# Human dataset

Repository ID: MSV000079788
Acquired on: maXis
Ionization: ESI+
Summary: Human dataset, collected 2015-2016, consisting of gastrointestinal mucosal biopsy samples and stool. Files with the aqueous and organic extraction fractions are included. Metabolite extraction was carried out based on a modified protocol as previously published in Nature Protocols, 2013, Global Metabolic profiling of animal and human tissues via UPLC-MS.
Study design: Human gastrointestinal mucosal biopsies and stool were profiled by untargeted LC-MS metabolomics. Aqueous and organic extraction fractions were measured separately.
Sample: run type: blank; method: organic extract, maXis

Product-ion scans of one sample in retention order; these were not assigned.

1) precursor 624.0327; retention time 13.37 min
<MZ>393.969 477.987 540.004 558.014 622.028</MZ>
<RelativeIntensity>4 6 13 5 100</RelativeIntensity>

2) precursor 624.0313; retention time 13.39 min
<MZ>477.988 540.005 558.014 622.029</MZ>
<RelativeIntensity>5 12 5 100</RelativeIntensity>

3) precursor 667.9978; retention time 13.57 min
<MZ>125.986 195.960 231.870 331.952 368.770 370.172 415.783 477.989 540.002 553.446 558.015 589.841 602.043 622.027 622.142 623.028 623.150 641.011</MZ>
<RelativeIntensity>5 5 6 5 7 5 5 9 14 5 5 5 5 100 6 20 6 5</RelativeIntensity>

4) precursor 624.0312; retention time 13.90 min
<MZ>477.988 540.005 622.029</MZ>
<RelativeIntensity>5 12 100</RelativeIntensity>

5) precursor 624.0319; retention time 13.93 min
<MZ>477.987 540.004 558.014 622.029</MZ>
<RelativeIntensity>5 13 5 100</RelativeIntensity>

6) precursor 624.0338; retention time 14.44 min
<MZ>477.989 540.005 558.014 622.028</MZ>
<RelativeIntensity>6 13 5 100</RelativeIntensity>

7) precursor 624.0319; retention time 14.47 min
<MZ>477.987 540.005 558.015 622.028</MZ>
<RelativeIntensity>5 12 4 100</RelativeIntensity>

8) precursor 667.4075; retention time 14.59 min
<MZ>184.077 264.280 270.273 300.297 311.011 343.224 369.907 397.224 399.926 455.985 473.165 540.009 621.469 622.033 623.033 624.033 628.092 667.406</MZ>
<RelativeIntensity>11 11 9 9 12 10 9 9 9 9 9 9 11 100 33 12 11 45</RelativeIntensity>

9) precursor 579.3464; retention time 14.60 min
<MZ>138.977 149.030 158.992 170.054 190.901 200.097 227.065 243.084 249.008 301.142 315.139 325.207 370.830 396.714 441.818 443.190 577.406 579.348</MZ>
<RelativeIntensity>7 6 6 7 7 6 6 7 6 17 7 7 6 6 6 6 6 100</RelativeIntensity>

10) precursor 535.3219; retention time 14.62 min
<MZ>114.086 141.083 172.987 183.067 222.938 222.977 241.908 246.130 254.936 282.955 324.999 411.095 441.798 457.341 459.209 512.322 533.365 535.322</MZ>
<RelativeIntensity>11 11 11 11 11 11 10 11 12 23 22 10 10 13 11 11 11 100</RelativeIntensity>

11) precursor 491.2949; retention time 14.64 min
<MZ>156.044 162.050 170.059 184.080 222.867 280.986 295.137 327.230 340.165 349.243 350.284 365.152 366.682 377.984 384.693 422.705 424.694 491.295</MZ>
<RelativeIntensity>7 9 9 7 8 9 9 13 8 8 9 14 8 8 12 7 7 100</RelativeIntensity>

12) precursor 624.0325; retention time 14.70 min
<MZ>393.969 477.988 540.005 558.016 622.029</MZ>
<RelativeIntensity>5 8 16 5 100</RelativeIntensity>

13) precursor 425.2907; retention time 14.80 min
<MZ>127.002 146.940 149.061 159.077 167.113 170.998 173.010 184.987 189.006 191.002 201.027 201.990 294.765 308.012 311.205 321.240 376.957 425.291</MZ>
<RelativeIntensity>12 16 14 14 12 12 13 12 17 13 11 13 11 12 11 11 12 100</RelativeIntensity>

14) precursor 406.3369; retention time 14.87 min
<MZ>104.956 136.076 148.973 167.038 184.076 185.026 189.006 203.019 203.186 235.900 264.272 327.181 327.225 336.191 360.216 360.328 376.193 406.334</MZ>
<RelativeIntensity>10 10 12 16 40 10 10 10 12 12 35 10 11 14 10 100 11 37</RelativeIntensity>

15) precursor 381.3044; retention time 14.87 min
<MZ>95.089 105.068 139.114 149.134 154.020 156.144 171.004 184.986 189.009 199.028 214.128 214.257 215.261 245.238 269.085 303.015 303.314 338.352</MZ>
<RelativeIntensity>37 40 61 69 47 45 40 39 46 43 42 100 39 44 44 42 56 83</RelativeIntensity>

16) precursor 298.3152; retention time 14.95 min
<MZ>102.090 116.111 117.959 119.087 121.064 121.102 130.123 149.813 188.122 191.012 215.938 217.885 231.966 233.900 241.146 251.964 264.151 298.316</MZ>
<RelativeIntensity>8 11 15 8 8 9 11 10 10 11 13 9 15 10 9 9 8 100</RelativeIntensity>

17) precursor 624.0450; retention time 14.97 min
<MZ>477.997 540.016 558.025 622.041</MZ>
<RelativeIntensity>6 15 5 100</RelativeIntensity>

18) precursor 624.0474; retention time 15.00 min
<MZ>478.000 540.018 558.028 622.044</MZ>
<RelativeIntensity>5 13 5 100</RelativeIntensity>

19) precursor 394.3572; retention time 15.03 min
<MZ>133.098 134.101 137.058 143.975 149.033 158.994 163.081 167.041 170.999 175.000 216.098 240.856 307.181 310.829 313.176 323.267 331.180 394.357</MZ>
<RelativeIntensity>5 13 4 6 5 5 5 6 7 5 5 5 6 5 5 14 7 100</RelativeIntensity>

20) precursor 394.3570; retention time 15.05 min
<MZ>59.923 115.967 134.099 135.102 135.938 147.119 167.039 173.013 187.032 226.153 274.801 284.105 309.002 313.183 322.265 323.273 333.782 394.357</MZ>
<RelativeIntensity>2 3 18 5 2 2 2 3 2 2 2 2 2 2 2 5 2 100</RelativeIntensity>

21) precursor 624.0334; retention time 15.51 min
<MZ>393.969 477.988 540.005 558.016 622.029</MZ>
<RelativeIntensity>5 7 15 5 100</RelativeIntensity>

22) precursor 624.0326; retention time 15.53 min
<MZ>393.971 477.989 540.005 558.015 622.029</MZ>
<RelativeIntensity>5 6 12 5 100</RelativeIntensity>

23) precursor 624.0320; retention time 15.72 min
<MZ>393.969 477.988 540.005 558.014 622.029</MZ>
<RelativeIntensity>5 6 14 5 100</RelativeIntensity>

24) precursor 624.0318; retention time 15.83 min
<MZ>477.988 540.005 558.016 622.029</MZ>
<RelativeIntensity>6 15 5 100</RelativeIntensity>

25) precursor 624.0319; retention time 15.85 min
<MZ>393.969 477.988 540.005 558.014 622.029</MZ>
<RelativeIntensity>4 6 14 5 100</RelativeIntensity>

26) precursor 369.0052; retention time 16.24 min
<MZ>120.976 172.919 189.867 193.897 203.879 212.910 247.928 270.977 271.927 274.937 278.983 289.940 291.939 309.049 313.940 331.949 332.935 353.948</MZ>
<RelativeIntensity>70 59 74 87 57 57 74 99 75 87 56 84 79 56 100 71 58 67</RelativeIntensity>

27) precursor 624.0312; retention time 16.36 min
<MZ>477.987 540.004 622.029</MZ>
<RelativeIntensity>5 13 100</RelativeIntensity>

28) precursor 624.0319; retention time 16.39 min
<MZ>477.987 540.005 622.029</MZ>
<RelativeIntensity>5 12 100</RelativeIntensity>

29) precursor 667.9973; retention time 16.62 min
<MZ>214.924 232.949 255.928 307.987 452.757 454.137 455.998 478.995 479.743 492.222 540.007 545.279 558.076 577.633 602.023 622.025 622.124 623.029</MZ>
<RelativeIntensity>4 6 5 4 5 5 7 5 5 6 13 5 5 5 11 100 5 16</RelativeIntensity>

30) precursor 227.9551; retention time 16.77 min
<MZ>95.974 97.971 97.991 100.934 116.931 116.965 117.935 141.960 145.928 154.960 158.967 159.975 163.940 164.908 164.942 167.922 181.947 189.880</MZ>
<RelativeIntensity>10 20 20 34 15 11 13 31 100 13 11 13 46 17 16 11 16 10</RelativeIntensity>

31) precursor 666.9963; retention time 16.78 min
<MZ>270.980 370.967 540.001 558.014 602.017 616.291 622.026 623.027 623.784 625.041</MZ>
<RelativeIntensity>4 4 14 6 6 5 100 16 4 4</RelativeIntensity>

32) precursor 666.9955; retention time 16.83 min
<MZ>540.005 622.026 623.026</MZ>
<RelativeIntensity>12 100 15</RelativeIntensity>

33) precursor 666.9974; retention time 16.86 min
<MZ>351.960 477.983 540.011 602.023 622.024 622.414 623.031 624.031</MZ>
<RelativeIntensity>7 9 13 4 100 4 25 5</RelativeIntensity>

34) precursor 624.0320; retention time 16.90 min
<MZ>477.987 540.004 558.014 622.028</MZ>
<RelativeIntensity>5 13 4 100</RelativeIntensity>

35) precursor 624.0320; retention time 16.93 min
<MZ>477.987 540.004 622.028</MZ>
<RelativeIntensity>6 13 100</RelativeIntensity>

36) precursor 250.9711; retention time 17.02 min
<MZ>97.970 113.963 114.962 115.960 117.959 127.084 133.970 138.954 148.977 152.942 162.977 165.916 171.014 178.030 189.018 193.972 206.902 229.022</MZ>
<RelativeIntensity>8 11 7 100 10 7 22 7 7 9 8 7 7 8 8 8 8 7</RelativeIntensity>

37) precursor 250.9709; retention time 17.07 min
<MZ>103.044 113.963 115.958 117.961 130.947 132.973 133.970 134.966 135.908 136.904 141.967 167.913 173.867 180.925 184.962 185.924 230.990 234.149</MZ>
<RelativeIntensity>9 10 100 8 8 15 24 9 6 7 7 10 6 6 6 7 6 8</RelativeIntensity>

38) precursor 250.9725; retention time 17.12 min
<MZ>99.004 109.103 113.964 114.968 115.959 116.962 133.971 142.980 149.905 167.922 170.958 176.973 177.908 184.956 198.934 205.936 219.927 227.070</MZ>
<RelativeIntensity>8 11 12 9 100 18 26 10 10 10 10 9 9 8 10 8 9 9</RelativeIntensity>

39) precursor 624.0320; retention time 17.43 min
<MZ>477.987 540.005 558.013 622.029</MZ>
<RelativeIntensity>5 13 4 100</RelativeIntensity>

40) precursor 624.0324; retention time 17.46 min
<MZ>477.988 540.004 622.029</MZ>
<RelativeIntensity>5 13 100</RelativeIntensity>

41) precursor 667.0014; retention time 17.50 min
<MZ>122.028 165.972 170.105 215.989 323.217 351.955 352.158 353.921 391.965 411.397 413.984 449.767 484.758 540.009 559.029 622.026 623.028 641.005</MZ>
<RelativeIntensity>6 7 6 6 7 7 6 8 7 8 7 6 7 16 7 100 13 6</RelativeIntensity>

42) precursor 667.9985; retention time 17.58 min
<MZ>133.068 214.019 254.927 266.922 326.912 331.945 393.971 401.746 417.796 419.337 436.117 477.973 540.023 558.019 583.601 622.025 622.158 623.031</MZ>
<RelativeIntensity>8 6 6 6 7 6 8 7 6 6 7 7 10 14 6 100 12 31</RelativeIntensity>

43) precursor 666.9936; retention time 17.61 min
<MZ>267.939 275.076 302.819 307.946 315.936 336.771 350.977 455.983 467.123 468.800 476.666 477.986 540.005 542.008 602.024 621.930 622.027 623.026</MZ>
<RelativeIntensity>7 6 6 6 6 6 6 6 6 8 7 9 15 6 8 6 100 27</RelativeIntensity>

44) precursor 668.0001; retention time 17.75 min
<MZ>110.955 187.010 271.819 272.993 273.897 329.804 351.953 464.069 475.993 481.669 507.775 538.450 540.007 549.833 594.751 622.026 623.028 665.359</MZ>
<RelativeIntensity>6 6 6 6 6 7 7 7 8 7 7 7 12 6 7 100 20 6</RelativeIntensity>

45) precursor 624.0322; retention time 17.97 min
<MZ>477.988 540.005 558.015 622.029</MZ>
<RelativeIntensity>5 13 4 100</RelativeIntensity>

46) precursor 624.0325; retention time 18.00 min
<MZ>477.988 540.004 622.029</MZ>
<RelativeIntensity>5 12 100</RelativeIntensity>

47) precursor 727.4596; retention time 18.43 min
<MZ>112.078 202.101 265.243 274.101 289.168 310.144 316.873 333.813 375.003 447.953 449.545 457.749 462.110 523.182 534.624 560.719 619.925 727.456</MZ>
<RelativeIntensity>9 11 10 13 9 9 9 9 9 9 9 15 10 9 9 9 8 100</RelativeIntensity>

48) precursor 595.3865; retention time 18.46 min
<MZ>143.991 156.080 174.000 195.064 199.093 219.058 233.094 243.127 243.161 263.035 280.203 335.121 335.146 341.200 446.377 509.278 513.074 595.386</MZ>
<RelativeIntensity>4 4 5 4 4 4 4 7 4 5 4 6 4 4 4 7 4 100</RelativeIntensity>

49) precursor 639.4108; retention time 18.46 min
<MZ>175.145 195.070 211.062 221.036 237.041 239.117 282.283 322.806 325.214 335.124 336.144 342.151 442.066 452.166 476.102 491.157 597.276 639.412</MZ>
<RelativeIntensity>9 8 9 10 9 9 9 11 8 12 13 9 10 12 8 9 8 100</RelativeIntensity>

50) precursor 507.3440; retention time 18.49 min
<MZ>77.085 131.001 134.072 135.036 149.030 169.034 193.022 196.153 219.063 230.094 327.796 347.041 355.119 382.205 425.180 460.185 489.078 507.344</MZ>
<RelativeIntensity>9 10 11 15 10 9 9 9 10 9 9 10 9 9 9 8 9 100</RelativeIntensity>

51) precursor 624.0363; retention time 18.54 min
<MZ>477.991 540.009 558.021 622.034</MZ>
<RelativeIntensity>5 13 6 100</RelativeIntensity>

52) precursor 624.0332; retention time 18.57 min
<MZ>477.988 540.005 558.015 622.028</MZ>
<RelativeIntensity>5 15 4 100</RelativeIntensity>

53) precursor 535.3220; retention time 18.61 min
<MZ>53.045 57.989 109.101 167.006 170.052 178.894 211.056 241.061 248.118 258.101 300.988 312.965 377.065 413.087 425.712 431.099 533.373 535.323</MZ>
<RelativeIntensity>9 8 9 10 9 8 8 9 8 8 8 8 12 9 8 9 10 100</RelativeIntensity>

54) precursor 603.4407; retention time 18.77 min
<MZ>115.077 134.088 135.119 157.031 185.072 196.087 272.084 295.154 347.018 351.248 382.048 467.135 474.190 510.694 524.687 536.025 544.624 603.440</MZ>
<RelativeIntensity>10 9 8 9 8 8 10 10 8 8 8 9 11 9 8 8 8 100</RelativeIntensity>

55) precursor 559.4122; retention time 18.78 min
<MZ>93.071 169.026 177.124 189.051 204.922 230.088 245.062 257.261 262.871 304.918 318.910 391.046 422.256 447.111 467.380 468.330 518.811 559.413</MZ>
<RelativeIntensity>7 7 14 7 7 7 7 8 6 6 6 8 6 7 7 6 7 100</RelativeIntensity>

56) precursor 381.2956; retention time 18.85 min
<MZ>95.087 96.089 97.070 101.088 110.105 111.081 123.116 135.112 149.133 167.145 195.175 215.250 221.225 272.136 286.799 321.312 338.339 381.296</MZ>
<RelativeIntensity>34 37 34 33 33 65 36 52 100 32 51 32 32 36 33 71 61 79</RelativeIntensity>

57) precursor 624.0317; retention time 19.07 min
<MZ>477.988 540.005 558.016 622.027</MZ>
<RelativeIntensity>5 16 5 100</RelativeIntensity>

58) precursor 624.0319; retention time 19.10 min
<MZ>477.986 540.005 558.015 622.029</MZ>
<RelativeIntensity>7 15 5 100</RelativeIntensity>

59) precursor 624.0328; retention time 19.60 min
<MZ>477.989 540.006 558.015 622.029</MZ>
<RelativeIntensity>6 15 6 100</RelativeIntensity>

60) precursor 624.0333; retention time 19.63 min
<MZ>393.970 475.995 477.988 540.006 558.015 622.029</MZ>
<RelativeIntensity>5 4 6 14 4 100</RelativeIntensity>
